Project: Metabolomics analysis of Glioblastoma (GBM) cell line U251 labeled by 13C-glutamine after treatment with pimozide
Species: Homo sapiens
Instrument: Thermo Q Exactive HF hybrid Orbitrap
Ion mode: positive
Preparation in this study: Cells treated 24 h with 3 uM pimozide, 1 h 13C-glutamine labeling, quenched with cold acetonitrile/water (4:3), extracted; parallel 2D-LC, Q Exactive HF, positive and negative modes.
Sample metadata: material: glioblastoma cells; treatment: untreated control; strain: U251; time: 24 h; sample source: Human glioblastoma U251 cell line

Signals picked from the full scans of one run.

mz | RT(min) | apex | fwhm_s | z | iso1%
99.044 | 6.47 | 1.8e5 | 4 | - | -
716.058 | 6.47 | 1.6e5 | 1 | - | -
156.102 | 6.47 | 1.5e5 | 4 | - | -
309.591 | 6.47 | 1.4e5 | 4 | - | -
122.081 | 6.47 | 2.4e5 | 3 | - | -
84.044 | 6.47 | 1.5e5 | 4 | - | -
112.050 | 6.47 | 8.7e5 | 2 | - | -
190.071 | 6.47 | 7.5e5 | 3 | 1 | 6
130.050 | 6.47 | 7.0e5 | 4 | - | -
220.081 | 6.48 | 1.0e6 | 4 | - | -
261.144 | 6.48 | 5.1e5 | 6 | - | -
74.071 | 6.48 | 3.0e5 | 2 | - | -
662.059 | 6.48 | 1.4e5 | 9 | - | -
307.082 | 6.48 | 3.7e5 | 4 | 2 | 34
69.045 | 6.49 | 1.0e6 | 2 | 1 | 5
172.119 | 6.49 | 2.8e5 | 2 | - | -
183.086 | 6.50 | 2.6e5 | 2 | - | -
255.097 | 6.50 | 3.7e5 | 2 | 1 | 14
660.061 | 6.50 | 2.2e5 | 8 | - | -
155.087 | 6.51 | 7.5e5 | 3 | 1 | 5
141.066 | 6.51 | 4.3e5 | 3 | - | -
60.057 | 6.53 | 5.4e5 | 7 | - | -
338.049 | 6.55 | 9.1e5 | 8 | - | -
340.046 | 6.55 | 7.4e5 | 7 | - | -
336.052 | 6.55 | 4.7e5 | 7 | - | -
444.056 | 6.55 | 4.2e5 | 8 | 1 | 23
342.043 | 6.55 | 3.1e5 | 7 | - | -
177.043 | 6.55 | 2.9e5 | 7 | - | -
499.056 | 6.55 | 2.8e5 | 9 | - | -
179.040 | 6.55 | 2.8e5 | 7 | - | -
393.050 | 6.55 | 1.8e5 | 7 | - | -
552.060 | 6.55 | 1.7e5 | 7 | - | -
553.059 | 6.55 | 1.6e5 | 6 | - | -
442.059 | 6.55 | 1.5e5 | 7 | 1 | 22
287.044 | 6.55 | 1.5e5 | 7 | - | -
283.049 | 6.55 | 1.5e5 | 8 | - | -
607.060 | 6.55 | 1.5e5 | 7 | 1 | 43
446.053 | 6.55 | 4.8e5 | 9 | 1 | 21
707.072 | 6.55 | 4.7e5 | 8 | - | -
721.052 | 6.55 | 2.7e5 | 8 | - | -
285.046 | 6.55 | 2.5e5 | 7 | - | -
658.065 | 6.55 | 2.2e5 | 8 | - | -
497.059 | 6.55 | 2.2e5 | 8 | - | -
391.053 | 6.55 | 2.0e5 | 7 | - | -
501.054 | 6.55 | 2.0e5 | 8 | - | -
130.086 | 6.55 | 1.6e5 | 2 | - | -
148.096 | 6.55 | 1.7e5 | 2 | - | -
161.092 | 6.56 | 4.5e5 | 2 | - | -
144.102 | 6.56 | 2.4e5 | 9 | - | -
207.079 | 6.56 | 1.5e5 | 2 | - | -
262.128 | 6.56 | 5.8e5 | 3 | 1 | 15
228.099 | 6.57 | 8.8e5 | 3 | 1 | 8
156.138 | 6.57 | 2.3e5 | 3 | - | -
246.090 | 6.57 | 1.0e6 | 2 | - | -
142.050 | 6.57 | 5.6e5 | 2 | 1 | 7
194.048 | 6.57 | 2.8e5 | 2 | - | -
198.123 | 6.57 | 2.5e5 | 2 | - | -
134.044 | 6.57 | 2.3e5 | 2 | - | -
272.134 | 6.57 | 2.0e5 | 2 | - | -
124.039 | 6.57 | 2.4e5 | 2 | - | -
152.070 | 6.57 | 2.0e5 | 3 | - | -
176.055 | 6.57 | 8.2e5 | 2 | 1 | 7
158.045 | 6.57 | 2.0e5 | 2 | - | -
216.097 | 6.58 | 7.6e5 | 1 | 1 | 7
145.097 | 6.58 | 2.9e5 | 1 | - | -
170.063 | 6.58 | 7.3e5 | 1 | 1 | 10
102.055 | 6.58 | 1.7e5 | 1 | - | -
132.077 | 6.58 | 1.4e5 | 2 | - | -
116.081 | 6.58 | 4.8e5 | 1 | - | -
155.072 | 6.58 | 2.6e5 | 1 | - | -
99.055 | 6.58 | 1.4e5 | 1 | - | -
140.081 | 6.58 | 6.4e5 | 2 | - | -
360.976 | 6.58 | 4.2e5 | 3 | - | -
163.097 | 6.59 | 1.8e5 | 2 | - | -
139.098 | 6.59 | 1.8e5 | 2 | - | -
796.780 | 6.59 | 9.1e5 | 2 | 1 | 10
794.783 | 6.59 | 7.7e5 | 2 | 1 | 6
410.622 | 6.59 | 5.8e5 | 2 | - | -
781.842 | 6.59 | 4.9e5 | 2 | - | -
60.056 | 6.59 | 3.4e5 | 2 | - | -
821.705 | 6.59 | 2.5e5 | 1 | - | -
91.966 | 6.59 | 2.5e5 | 2 | - | -
840.634 | 6.59 | 2.2e5 | 1 | - | -
614.846 | 6.59 | 2.1e5 | 2 | - | -
783.838 | 6.59 | 1.8e5 | 2 | - | -
774.852 | 6.59 | 1.5e5 | 1 | - | -
334.692 | 6.59 | 9.5e5 | 2 | - | -
136.940 | 6.59 | 6.5e5 | 2 | - | -
340.684 | 6.59 | 4.4e5 | 1 | - | -
815.713 | 6.59 | 3.6e5 | 2 | - | -
484.555 | 6.59 | 2.7e5 | 2 | - | -
755.921 | 6.59 | 2.6e5 | 2 | - | -
836.641 | 6.59 | 1.7e5 | 1 | - | -
813.714 | 6.59 | 1.7e5 | 1 | - | -
767.381 | 6.59 | 1.6e5 | 1 | - | -
338.687 | 6.60 | 1.1e6 | 2 | - | -
124.922 | 6.60 | 2.8e5 | 2 | - | -
333.922 | 6.60 | 2.0e5 | 2 | - | -
488.550 | 6.60 | 1.8e5 | 1 | - | -
264.755 | 6.60 | 1.1e6 | 2 | - | -
190.823 | 6.60 | 8.9e5 | 2 | - | -
819.708 | 6.60 | 3.8e5 | 2 | - | -
266.752 | 6.60 | 2.9e5 | 2 | - | -
220.037 | 6.60 | 2.5e5 | 3 | 1 | 13
616.843 | 6.60 | 2.1e5 | 1 | 1 | 61
615.844 | 6.60 | 2.1e5 | 1 | - | -
184.086 | 6.60 | 1.7e5 | 4 | - | -
766.384 | 6.60 | 1.7e5 | 1 | - | -
779.845 | 6.60 | 1.0e6 | 2 | - | -
798.777 | 6.60 | 7.9e5 | 2 | - | -
133.059 | 6.60 | 7.6e5 | 2 | - | -
771.856 | 6.60 | 7.1e5 | 2 | 1 | 6
800.775 | 6.60 | 5.3e5 | 2 | - | -
412.620 | 6.60 | 4.5e5 | 2 | - | -
817.710 | 6.60 | 4.2e5 | 2 | - | -
792.785 | 6.60 | 4.1e5 | 2 | - | -
331.925 | 6.60 | 3.6e5 | 2 | - | -
594.917 | 6.60 | 3.5e5 | 2 | - | -
381.905 | 6.60 | 3.4e5 | 2 | - | -
486.552 | 6.60 | 3.2e5 | 2 | - | -
583.453 | 6.60 | 3.0e5 | 2 | - | -
257.992 | 6.60 | 3.0e5 | 2 | - | -
605.381 | 6.60 | 3.0e5 | 2 | - | -
748.930 | 6.60 | 2.7e5 | 2 | - | -
408.625 | 6.60 | 2.6e5 | 1 | - | -
606.380 | 6.60 | 2.5e5 | 2 | - | -
585.450 | 6.60 | 2.5e5 | 2 | - | -
604.383 | 6.60 | 2.5e5 | 2 | - | -
414.617 | 6.60 | 2.4e5 | 2 | - | -
592.920 | 6.60 | 2.2e5 | 2 | - | -
769.858 | 6.60 | 2.1e5 | 2 | - | -
765.386 | 6.60 | 2.0e5 | 1 | - | -
838.636 | 6.60 | 1.8e5 | 2 | - | -
626.309 | 6.60 | 1.7e5 | 1 | - | -
736.989 | 6.60 | 1.7e5 | 3 | - | -
603.384 | 6.60 | 1.6e5 | 2 | - | -
823.701 | 6.60 | 1.5e5 | 1 | - | -
625.310 | 6.60 | 1.4e5 | 1 | - | -
760.912 | 6.60 | 7.1e5 | 2 | - | -
379.908 | 6.60 | 3.4e5 | 2 | - | -
595.915 | 6.60 | 3.3e5 | 2 | 1 | 60
593.918 | 6.60 | 3.0e5 | 2 | - | -
802.771 | 6.60 | 2.9e5 | 2 | - | -
584.452 | 6.60 | 2.9e5 | 2 | - | -
320.715 | 6.60 | 2.6e5 | 2 | - | -
762.909 | 6.60 | 2.3e5 | 2 | - | -
582.455 | 6.60 | 2.1e5 | 2 | - | -
607.379 | 6.60 | 1.9e5 | 2 | 1 | 58
400.837 | 6.60 | 1.5e5 | 2 | - | -
339.043 | 6.60 | 1.5e5 | 2 | - | -
166.058 | 6.61 | 3.0e5 | 4 | - | -
246.784 | 6.61 | 2.1e5 | 2 | - | -
318.719 | 6.61 | 1.8e5 | 1 | - | -
322.713 | 6.61 | 1.7e5 | 2 | - | -
244.787 | 6.61 | 1.7e5 | 2 | - | -
586.448 | 6.61 | 1.6e5 | 2 | - | -
106.086 | 6.61 | 3.8e5 | 1 | - | -
172.851 | 6.61 | 2.1e5 | 2 | - | -
103.050 | 6.61 | 3.8e5 | 1 | - | -
170.854 | 6.61 | 2.6e5 | 2 | - | -
574.985 | 6.61 | 2.1e5 | 1 | 1 | 49
166.107 | 6.61 | 1.6e5 | 1 | - | -
739.985 | 6.61 | 8.5e5 | 3 | - | -
358.979 | 6.61 | 6.3e5 | 3 | - | -
728.002 | 6.61 | 3.7e5 | 3 | - | -
356.981 | 6.61 | 2.8e5 | 3 | - | -
741.984 | 6.61 | 2.5e5 | 3 | - | -
466.982 | 6.61 | 2.5e5 | 3 | 1 | 33
573.987 | 6.61 | 2.5e5 | 1 | - | -
362.973 | 6.61 | 2.1e5 | 3 | - | -
572.988 | 6.61 | 2.1e5 | 1 | - | -
413.979 | 6.61 | 1.9e5 | 3 | - | -
411.982 | 6.61 | 1.9e5 | 1 | - | -
678.991 | 6.61 | 1.7e5 | 2 | - | -
519.986 | 6.61 | 1.7e5 | 2 | - | -
680.988 | 6.61 | 1.6e5 | 3 | - | -
98.919 | 6.62 | 6.4e5 | 2 | - | -
740.942 | 6.62 | 2.3e5 | 1 | - | -
564.520 | 6.62 | 1.7e5 | 1 | 1 | 58
738.943 | 6.62 | 2.7e5 | 1 | - | -
562.524 | 6.62 | 2.0e5 | 1 | - | -
563.522 | 6.62 | 1.7e5 | 1 | - | -
736.942 | 6.62 | 1.9e5 | 1 | - | -
662.059 | 6.62 | 2.5e5 | 2 | - | -
283.049 | 6.62 | 2.3e5 | 2 | - | -
446.053 | 6.62 | 8.6e5 | 2 | 1 | 16
707.072 | 6.62 | 7.3e5 | 2 | 1 | 8
444.056 | 6.62 | 7.0e5 | 2 | 1 | 21
336.052 | 6.62 | 6.6e5 | 2 | - | -
342.043 | 6.62 | 4.5e5 | 2 | - | -
177.043 | 6.62 | 4.4e5 | 2 | - | -
285.046 | 6.62 | 4.1e5 | 2 | - | -
179.040 | 6.62 | 4.0e5 | 2 | - | -
660.062 | 6.62 | 4.0e5 | 2 | - | -
721.052 | 6.62 | 3.8e5 | 2 | - | -
552.060 | 6.62 | 3.4e5 | 1 | - | -
658.065 | 6.62 | 3.4e5 | 2 | - | -
393.050 | 6.62 | 3.0e5 | 2 | - | -
391.052 | 6.62 | 2.9e5 | 2 | - | -
442.059 | 6.62 | 2.6e5 | 2 | 1 | 19
554.055 | 6.62 | 2.6e5 | 1 | 1 | 54
287.043 | 6.62 | 2.6e5 | 2 | - | -
607.060 | 6.62 | 2.6e5 | 1 | 1 | 52
605.062 | 6.62 | 2.5e5 | 2 | - | -
553.059 | 6.62 | 2.4e5 | 1 | - | -
551.062 | 6.62 | 2.0e5 | 1 | - | -
656.068 | 6.62 | 1.9e5 | 2 | - | -
450.047 | 6.62 | 1.9e5 | 2 | - | -
503.050 | 6.62 | 1.9e5 | 2 | - | -
606.062 | 6.62 | 1.8e5 | 1 | - | -
395.046 | 6.62 | 1.5e5 | 2 | - | -
499.056 | 6.63 | 5.0e5 | 2 | 1 | 7
497.059 | 6.63 | 3.8e5 | 2 | 1 | 5
340.046 | 6.63 | 1.1e6 | 2 | - | -
718.015 | 6.63 | 1.0e6 | 2 | - | -
720.014 | 6.63 | 7.9e5 | 2 | - | -
716.014 | 6.63 | 7.9e5 | 1 | - | -
722.012 | 6.63 | 5.0e5 | 2 | - | -
343.004 | 6.63 | 3.7e5 | 2 | - | -
714.020 | 6.63 | 3.1e5 | 2 | - | -
345.001 | 6.63 | 3.0e5 | 2 | - | -
724.010 | 6.63 | 2.3e5 | 2 | - | -
341.007 | 6.63 | 2.0e5 | 2 | - | -
82.945 | 6.64 | 6.5e5 | 2 | - | -
232.987 | 6.65 | 1.8e5 | 1 | - | -
269.976 | 6.65 | 1.6e5 | 1 | - | -
123.044 | 6.65 | 1.1e6 | 2 | 1 | 7
98.984 | 6.65 | 7.2e5 | 2 | - | -
130.050 | 6.65 | 6.5e5 | 3 | - | -
119.049 | 6.65 | 6.0e5 | 2 | 1 | 8
134.045 | 6.65 | 5.4e5 | 1 | - | -
147.044 | 6.65 | 5.3e5 | 2 | 1 | 8
208.081 | 6.65 | 5.1e5 | 1 | - | -
158.044 | 6.65 | 5.0e5 | 1 | - | -
180.086 | 6.65 | 4.9e5 | 1 | - | -
184.073 | 6.65 | 4.8e5 | 1 | - | -
172.037 | 6.65 | 4.4e5 | 2 | - | -
91.054 | 6.65 | 3.5e5 | 2 | - | -
204.063 | 6.65 | 3.2e5 | 1 | - | -
144.065 | 6.65 | 3.1e5 | 3 | - | -
115.075 | 6.65 | 3.1e5 | 2 | - | -
262.128 | 6.65 | 3.1e5 | 2 | - | -
95.049 | 6.65 | 2.8e5 | 2 | - | -
101.059 | 6.65 | 2.5e5 | 2 | - | -
141.091 | 6.65 | 2.2e5 | 3 | - | -
246.090 | 6.65 | 2.1e5 | 2 | - | -
113.059 | 6.65 | 2.1e5 | 2 | - | -
137.096 | 6.65 | 1.7e5 | 3 | - | -
125.060 | 6.65 | 1.5e5 | 2 | - | -
181.122 | 6.65 | 1.5e5 | 3 | - | -
189.058 | 6.65 | 1.4e5 | 1 | - | -
123.080 | 6.65 | 7.5e5 | 4 | - | -
282.279 | 6.65 | 6.9e5 | 2 | 1 | 19
97.065 | 6.65 | 6.2e5 | 2 | 1 | 6
198.037 | 6.65 | 6.1e5 | 1 | - | -
169.086 | 6.65 | 5.4e5 | 4 | 1 | 10
219.026 | 6.65 | 4.9e5 | 1 | - | -
278.159 | 6.65 | 4.1e5 | 2 | - | -
280.263 | 6.65 | 3.7e5 | 2 | 1 | 22
220.037 | 6.65 | 3.7e5 | 1 | - | -
111.080 | 6.65 | 3.6e5 | 3 | - | -
352.196 | 6.65 | 3.4e5 | 2 | 1 | 21
99.044 | 6.65 | 3.3e5 | 2 | - | -
290.159 | 6.65 | 2.7e5 | 2 | - | -
340.196 | 6.65 | 2.5e5 | 2 | 1 | 25
135.066 | 6.65 | 2.5e5 | 2 | - | -
109.065 | 6.65 | 2.4e5 | 2 | - | -
95.085 | 6.65 | 2.3e5 | 3 | - | -
262.164 | 6.65 | 2.2e5 | 3 | - | -
322.185 | 6.65 | 2.2e5 | 2 | 1 | 13
139.075 | 6.65 | 2.2e5 | 3 | - | -
334.185 | 6.65 | 2.2e5 | 2 | - | -
149.023 | 6.65 | 2.2e5 | 4 | - | -
376.341 | 6.65 | 2.1e5 | 1 | - | -
277.089 | 6.65 | 2.1e5 | 1 | - | -
171.101 | 6.65 | 2.0e5 | 4 | - | -
204.086 | 6.65 | 1.9e5 | 2 | - | -
414.233 | 6.65 | 1.8e5 | 1 | - | -
131.070 | 6.65 | 1.7e5 | 1 | - | -
398.238 | 6.65 | 1.7e5 | 2 | - | -
227.127 | 6.65 | 1.7e5 | 3 | - | -
419.315 | 6.65 | 1.7e5 | 2 | - | -
410.238 | 6.65 | 1.6e5 | 2 | - | -
426.233 | 6.65 | 1.6e5 | 1 | - | -
192.116 | 6.66 | 6.3e5 | 3 | - | -
185.014 | 6.66 | 4.8e5 | 2 | - | -
176.093 | 6.66 | 4.7e5 | 3 | - | -
336.201 | 6.66 | 3.8e5 | 2 | 1 | 22
146.027 | 6.66 | 3.7e5 | 2 | - | -
156.138 | 6.66 | 3.3e5 | 12 | - | -
183.101 | 6.66 | 3.1e5 | 4 | - | -
170.117 | 6.66 | 2.3e5 | 2 | - | -
324.201 | 6.66 | 2.3e5 | 2 | - | -
109.101 | 6.66 | 2.1e5 | 3 | - | -
161.092 | 6.66 | 2.0e5 | 2 | - | -
188.128 | 6.66 | 2.0e5 | 4 | - | -
153.091 | 6.66 | 1.9e5 | 7 | - | -
260.149 | 6.66 | 1.6e5 | 3 | - | -
354.212 | 6.66 | 1.6e5 | 2 | - | -
266.159 | 6.66 | 1.5e5 | 2 | - | -
123.055 | 6.66 | 7.4e5 | 4 | - | -
121.087 | 6.66 | 7.0e5 | 2 | - | -
128.070 | 6.66 | 5.5e5 | 2 | - | -
152.070 | 6.66 | 3.5e5 | 5 | - | -
204.123 | 6.66 | 3.2e5 | 4 | - | -
172.133 | 6.66 | 2.8e5 | 4 | - | -
296.258 | 6.66 | 2.6e5 | 3 | 1 | 22
292.175 | 6.66 | 2.3e5 | 2 | - | -
156.102 | 6.66 | 1.9e5 | 3 | - | -
380.227 | 6.66 | 1.8e5 | 2 | - | -
279.159 | 6.66 | 1.8e5 | 10 | - | -
70.065 | 6.66 | 1.5e5 | 3 | - | -
459.186 | 6.66 | 5.2e5 | 2 | - | -
151.053 | 6.66 | 2.1e5 | 2 | - | -
318.190 | 6.66 | 1.9e5 | 3 | - | -
349.117 | 6.66 | 1.6e5 | 2 | - | -
280.176 | 6.66 | 1.5e5 | 2 | - | -
144.102 | 6.66 | 3.2e5 | 4 | - | -
131.081 | 6.66 | 3.1e5 | 4 | - | -
74.096 | 6.66 | 2.7e5 | 12 | - | -
417.151 | 6.67 | 1.8e5 | 4 | - | -
447.161 | 6.67 | 1.5e5 | 3 | - | -
306.191 | 6.67 | 1.5e5 | 3 | - | -
387.140 | 6.67 | 1.4e5 | 3 | - | -
373.125 | 6.67 | 4.3e5 | 4 | - | -
435.162 | 6.67 | 2.8e5 | 3 | 1 | 23
460.192 | 6.67 | 2.3e5 | 2 | - | -
431.164 | 6.67 | 2.1e5 | 3 | - | -
359.146 | 6.67 | 1.9e5 | 4 | - | -
104.070 | 6.67 | 1.8e5 | 3 | - | -
84.044 | 6.67 | 1.7e5 | 12 | - | -
493.201 | 6.67 | 1.7e5 | 3 | - | -
80.948 | 6.67 | 8.6e5 | 9 | - | -
104.107 | 6.67 | 6.2e5 | 12 | - | -
129.066 | 6.67 | 5.5e5 | 2 | - | -
102.128 | 6.67 | 2.7e5 | 12 | - | -
125.071 | 6.67 | 1.9e5 | 10 | - | -
76.021 | 6.67 | 1.6e5 | 3 | - | -
114.091 | 6.67 | 3.6e5 | 11 | - | -
271.075 | 6.67 | 2.1e5 | 4 | - | -
475.190 | 6.67 | 1.7e5 | 3 | - | -
61.040 | 6.67 | 1.6e5 | 10 | - | -
222.112 | 6.67 | 2.0e5 | 11 | - | -
132.077 | 6.67 | 1.9e5 | 3 | - | -
194.117 | 6.68 | 7.1e5 | 12 | - | -
361.125 | 6.68 | 6.8e5 | 4 | - | -
224.128 | 6.68 | 4.3e5 | 12 | - | -
419.165 | 6.68 | 3.0e5 | 3 | - | -
375.141 | 6.68 | 2.5e5 | 4 | - | -
136.062 | 6.68 | 5.2e5 | 4 | - | -
176.992 | 6.68 | 2.8e5 | 3 | - | -
155.974 | 6.69 | 4.1e5 | 10 | - | -
313.105 | 6.69 | 2.4e5 | 4 | - | -
122.081 | 6.69 | 7.8e5 | 4 | - | -
345.130 | 6.69 | 7.3e5 | 5 | 1 | 17
301.104 | 6.69 | 4.6e5 | 5 | - | -
268.103 | 6.69 | 4.1e5 | 3 | - | -
283.094 | 6.69 | 3.0e5 | 6 | - | -
311.089 | 6.69 | 1.7e5 | 6 | - | -
197.000 | 6.69 | 1.6e5 | 10 | - | -
297.130 | 6.70 | 1.5e5 | 9 | - | -
209.078 | 6.70 | 1.8e5 | 8 | - | -
210.110 | 6.70 | 1.7e5 | 7 | - | -
287.089 | 6.70 | 1.1e6 | 7 | - | -
299.089 | 6.70 | 6.0e5 | 6 | - | -
357.130 | 6.70 | 3.8e5 | 4 | 1 | 19
225.052 | 6.70 | 2.2e5 | 10 | - | -
271.094 | 6.70 | 2.0e5 | 4 | - | -
355.115 | 6.70 | 1.5e5 | 6 | - | -
282.048 | 6.70 | 6.5e5 | 2 | 1 | 12
329.156 | 6.70 | 6.2e5 | 9 | - | -
283.114 | 6.70 | 2.9e5 | 9 | - | -
313.162 | 6.70 | 2.0e5 | 10 | 1 | 19
403.195 | 6.70 | 1.9e5 | 9 | 1 | 20
255.120 | 6.70 | 1.8e5 | 8 | - | -
343.172 | 6.70 | 1.7e5 | 10 | - | -
345.151 | 6.71 | 3.6e5 | 9 | 1 | 16
267.120 | 6.71 | 2.7e5 | 9 | - | -
357.152 | 6.71 | 1.6e5 | 9 | 1 | 17
139.048 | 6.71 | 1.5e5 | 6 | - | -
266.074 | 6.72 | 1.0e6 | 3 | 1 | 9
61.028 | 6.72 | 7.6e5 | 14 | - | -
211.094 | 6.73 | 2.8e5 | 9 | - | -
341.156 | 6.73 | 2.5e5 | 9 | - | -
261.019 | 6.73 | 1.6e5 | 4 | - | -
271.115 | 6.74 | 7.4e5 | 9 | 1 | 12
163.042 | 6.74 | 3.9e5 | 4 | - | -
285.130 | 6.74 | 3.5e5 | 9 | - | -
311.146 | 6.74 | 3.2e5 | 9 | - | -
269.136 | 6.74 | 3.2e5 | 9 | - | -
327.141 | 6.74 | 2.5e5 | 9 | - | -
253.104 | 6.74 | 2.4e5 | 9 | - | -
369.188 | 6.74 | 1.9e5 | 9 | - | -
359.167 | 6.74 | 1.5e5 | 9 | - | -
197.078 | 6.75 | 4.3e5 | 8 | - | -
233.063 | 6.75 | 1.6e5 | 3 | - | -
283.001 | 6.75 | 1.5e5 | 4 | - | -
171.076 | 6.76 | 4.7e5 | 4 | 1 | 9
258.662 | 6.76 | 4.8e5 | 3 | 2 | 30
385.183 | 6.76 | 2.6e5 | 9 | - | -
